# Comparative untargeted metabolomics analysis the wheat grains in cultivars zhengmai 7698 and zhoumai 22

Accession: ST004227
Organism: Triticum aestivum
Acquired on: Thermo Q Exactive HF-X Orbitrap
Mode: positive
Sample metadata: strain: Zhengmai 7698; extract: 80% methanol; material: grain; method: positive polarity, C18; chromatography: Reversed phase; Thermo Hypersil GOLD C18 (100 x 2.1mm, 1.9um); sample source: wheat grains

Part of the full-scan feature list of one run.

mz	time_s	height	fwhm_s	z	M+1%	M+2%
407.315	605	3.5e6	4	-	-	-
193.131	605	3.2e6	37	-	-	-
409.271	606	1.1e7	4	1	29	33
429.297	606	9.5e6	4	1	35	-
455.169	606	7.6e6	5	-	-	-
529.173	606	6.0e6	9	1	32	-
519.325	606	4.8e6	17	-	-	-
278.246	606	9.6e6	13	1	20	-
597.161	606	6.7e6	6	-	-	-
523.157	606	6.2e6	5	-	-	-
401.302	606	5.6e6	12	-	-	-
542.322	606	5.5e6	27	-	-	-
665.149	606	5.4e6	5	-	-	-
800.579	606	5.0e6	14	1	46	-
745.479	606	4.2e6	16	-	-	-
817.542	606	3.8e6	16	-	-	-
302.144	606	3.7e6	40	-	-	-
447.269	606	3.4e6	6	-	-	-
710.518	607	6.9e6	7	1	34	-
573.533	607	6.4e6	4	-	-	-
410.762	607	5.8e6	15	2	63	-
815.481	607	4.5e6	12	-	-	-
367.376	607	3.5e6	8	-	-	-
512.504	607	2.6e7	5	1	39	7
479.386	607	4.1e6	6	-	-	-
532.337	608	1.3e7	6	1	30	-
510.355	608	9.0e6	8	1	35	-
873.542	608	8.7e6	17	-	-	-
874.552	608	7.9e6	21	1	44	-
451.318	608	7.5e6	5	1	25	-
760.487	608	7.1e6	13	-	-	-
465.334	608	5.9e6	8	-	-	-
445.292	608	4.2e6	5	-	-	-
739.508	608	3.7e6	15	-	-	-
366.373	608	1.2e7	9	-	-	-
587.428	608	1.1e7	8	-	-	-
304.244	608	9.8e6	2	-	-	-
135.033	608	6.0e6	27	-	-	-
822.563	608	4.9e6	12	-	-	-
103.007	608	3.8e6	41	-	-	-
457.330	608	3.4e6	11	-	-	-
570.353	609	7.5e6	7	1	36	-
872.538	610	1.6e7	18	-	-	-
250.178	610	6.7e6	5	-	-	-
548.371	610	5.7e6	7	1	37	-
671.485	610	4.8e6	8	1	50	-
1096.045	610	8.3e6	10	1	71	31
408.308	610	7.5e6	5	1	29	-
134.996	610	5.8e6	22	-	-	-
227.125	610	5.5e6	96	-	-	-
539.542	610	4.5e6	16	-	-	-
425.378	610	3.5e6	6	-	-	-
509.345	611	7.3e6	6	-	-	-
588.432	611	4.2e6	8	-	-	-
471.236	611	3.7e6	6	-	-	-
635.465	611	6.4e6	11	1	48	-
392.313	611	4.8e6	5	-	-	-
717.527	611	3.6e6	9	-	-	-
371.294	612	6.2e6	5	-	-	-
601.479	612	4.8e6	8	1	42	-
497.323	612	4.0e6	6	-	-	-
273.258	612	3.6e6	9	-	-	-
395.277	612	3.5e6	5	-	-	-
281.295	612	3.3e6	15	-	-	-
291.268	613	2.3e7	9	1	24	-
621.301	613	4.6e6	6	-	-	-
392.247	613	4.4e6	9	-	-	-
398.264	613	4.1e6	8	-	-	-
313.211	613	3.4e6	8	-	-	-
573.147	613	1.3e7	6	1	46	37
445.271	613	6.7e6	5	1	32	-
424.897	613	6.1e6	16	-	-	-
385.226	613	5.7e6	5	-	-	-
643.283	613	4.5e6	7	1	29	-
801.548	614	1.4e7	11	1	47	19
543.350	614	4.7e6	5	-	-	-
133.035	614	1.3e7	38	1	15	-
141.031	614	1.1e7	40	-	-	-
409.272	614	5.5e6	5	-	-	-
459.248	614	3.6e6	8	-	-	-
397.383	615	7.8e6	11	1	35	-
294.939	615	7.8e6	16	-	-	-
181.038	615	7.6e6	27	-	-	-
601.372	615	4.5e6	5	1	34	-
167.023	615	4.4e6	29	-	-	-
1175.867	616	9.4e6	6	1	70	31
430.914	616	2.0e7	15	-	-	-
220.935	616	9.4e6	17	-	-	-
463.318	616	8.8e6	6	1	37	-
861.512	616	7.1e6	8	1	57	-
667.415	616	6.8e6	8	1	38	-
877.573	616	6.4e6	22	-	-	-
634.876	616	6.4e6	14	-	-	-
441.336	616	5.0e6	5	1	36	-
615.402	616	4.6e6	10	1	40	-
696.389	616	4.4e6	4	1	43	-
1152.025	616	3.7e6	11	1	65	-
770.851	616	3.6e6	14	-	-	-
351.287	616	3.4e6	6	-	-	-
165.061	616	3.3e6	27	-	-	-
838.637	616	3.2e6	18	-	-	-
356.909	617	4.4e6	15	-	-	-
327.289	617	4.3e6	5	-	-	-
399.308	617	4.0e6	39	-	-	-
515.263	617	3.4e6	6	-	-	-
288.922	618	1.8e7	16	-	-	-
421.328	618	5.6e6	6	1	30	-
362.926	618	1.3e7	16	-	-	-
495.365	618	1.3e7	6	1	31	-
503.444	618	8.5e6	24	-	-	-
566.888	618	8.1e6	14	-	-	-
702.863	618	5.9e6	14	-	-	-
539.349	618	5.2e6	4	-	-	-
492.884	618	3.5e6	15	-	-	-
876.570	619	1.4e7	25	-	-	-
498.901	619	9.9e6	15	-	-	-
546.352	619	9.8e6	7	1	34	-
151.005	619	6.1e6	36	-	-	-
250.178	619	6.0e6	6	-	-	-
405.298	619	5.7e6	5	-	-	-
408.308	619	4.8e6	5	1	34	-
409.292	619	4.0e6	5	-	-	-
431.313	619	3.7e6	6	-	-	-
227.955	619	3.3e6	18	-	-	-
561.376	620	6.9e6	6	1	32	-
270.279	620	1.4e7	5	1	18	-
292.261	620	1.4e7	5	1	20	-
545.342	621	9.4e6	7	-	-	-
555.266	621	7.7e6	6	1	30	-
133.003	621	6.1e6	37	-	-	-
315.229	621	3.6e6	5	-	-	-
533.285	621	6.8e6	8	1	33	-
483.368	621	5.4e6	5	1	35	-
460.451	621	4.4e6	8	1	36	-
379.318	622	5.6e6	5	-	-	-
203.053	622	4.9e6	40	-	-	-
201.073	622	3.3e6	40	-	-	-
631.469	623	1.6e7	11	1	44	15
425.341	623	1.1e7	10	1	36	-
431.169	623	8.1e6	8	-	-	-
338.277	623	3.7e6	14	-	-	-
683.483	623	1.7e7	9	1	43	-
615.436	623	1.1e7	9	1	48	-
647.486	623	1.0e7	9	1	41	-
503.371	623	8.3e6	6	1	36	-
197.079	623	6.5e6	39	-	-	-
669.470	623	6.0e6	13	-	-	-
616.546	623	4.9e6	7	-	-	-
559.289	623	4.7e6	6	-	-	-
645.471	623	3.8e6	9	-	-	-
689.496	624	2.6e7	6	1	47	13
685.465	624	1.6e7	6	1	43	-
952.729	624	7.4e6	8	1	40	-
611.544	624	6.7e6	12	-	-	-
789.513	624	6.7e6	8	1	48	-
715.407	624	5.8e6	6	-	-	-
343.269	624	5.5e6	6	-	-	-
1086.803	624	5.4e6	5	1	82	-
749.508	624	4.9e6	10	1	57	-
535.360	624	4.7e6	5	1	43	-
1210.009	624	4.6e6	7	-	-	-
373.225	624	4.5e6	6	-	-	-
593.514	624	4.1e6	8	-	-	-
951.602	624	4.0e6	9	1	71	-
421.367	624	3.9e6	4	-	-	-
1082.773	624	3.8e6	5	1	82	-
221.620	624	3.6e6	9	-	-	-
535.256	624	3.5e6	4	-	-	-
675.444	624	3.4e6	5	-	-	-
375.296	624	1.6e7	6	1	30	-
551.434	624	1.2e7	5	1	35	-
857.655	624	7.5e6	4	1	46	-
395.208	624	6.3e6	7	-	-	-
295.195	624	6.2e6	6	-	-	-
573.417	624	6.0e6	5	1	37	-
363.182	624	5.8e6	7	-	-	-
343.193	624	5.5e6	5	-	-	-
403.318	624	4.3e6	5	-	-	-
361.280	624	3.9e6	6	-	-	-
925.643	624	3.2e6	4	1	79	-
647.421	625	2.2e7	5	1	37	-
661.465	625	2.0e7	7	1	44	-
375.219	625	1.5e7	6	1	25	19
345.231	625	1.2e7	6	1	17	-
667.527	625	7.0e6	9	1	36	-
583.461	625	5.5e6	5	1	44	-
783.396	625	4.7e6	7	1	49	-
599.509	625	3.2e6	4	-	-	-
449.303	625	1.8e7	3	1	38	-
337.273	625	1.6e7	16	-	-	-
951.725	625	1.4e7	8	-	-	-
259.245	625	1.4e7	40	-	-	-
893.718	625	1.3e7	5	1	58	-
1208.003	625	1.3e7	7	1	82	-
297.298	625	1.2e7	12	-	-	-
328.224	625	1.0e7	6	-	-	-
659.449	625	9.8e6	8	1	46	-
389.339	625	9.4e6	7	1	25	-
677.460	625	7.6e6	19	-	-	-
183.063	625	6.9e6	95	-	-	-
